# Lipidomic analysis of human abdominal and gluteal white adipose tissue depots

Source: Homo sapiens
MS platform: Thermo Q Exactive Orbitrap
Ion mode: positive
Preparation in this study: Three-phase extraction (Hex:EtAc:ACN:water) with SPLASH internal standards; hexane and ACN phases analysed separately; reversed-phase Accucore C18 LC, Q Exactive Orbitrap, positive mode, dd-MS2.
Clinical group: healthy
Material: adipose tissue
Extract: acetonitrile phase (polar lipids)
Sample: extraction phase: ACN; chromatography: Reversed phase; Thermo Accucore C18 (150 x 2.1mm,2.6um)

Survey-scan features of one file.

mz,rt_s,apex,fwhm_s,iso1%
856.582,590,1.6e5,13,-
932.718,590,1.5e5,38,-
851.505,590,1.5e5,13,-
492.478,590,1.3e5,11,-
919.490,590,1.2e5,13,-
702.538,590,1.2e5,41,-
779.577,590,1.1e5,13,-
269.175,590,8.5e4,30,-
510.489,593,3.0e5,11,-
955.758,593,1.8e5,79,62
255.160,593,1.0e5,493,-
429.261,593,8.9e4,27,-
385.347,595,4.0e5,11,-
866.781,595,6.5e4,30,-
784.661,598,4.5e5,33,57
751.573,598,4.5e5,14,-
754.574,598,3.6e5,19,55
806.062,598,2.8e5,14,76
518.494,598,2.6e5,11,-
273.262,598,1.2e5,116,-
285.207,598,8.9e4,426,-
768.047,601,3.8e5,11,120
891.545,601,3.1e5,14,-
526.362,601,1.1e5,218,-
950.802,601,1.1e5,49,-
571.931,601,1.1e5,38,-
390.322,601,8.6e4,11,-
277.217,601,8.3e4,273,-
836.544,603,4.6e5,11,46
984.514,603,3.9e5,14,38
864.517,603,3.4e5,14,-
878.520,603,3.3e5,19,48
900.504,603,3.2e5,16,-
934.735,603,1.4e5,65,-
923.488,603,1.3e5,14,-
336.129,603,9.8e4,292,-
960.750,603,9.5e4,38,-
922.481,603,9.4e4,35,-
377.327,603,9.2e4,25,-
975.492,603,9.1e4,11,-
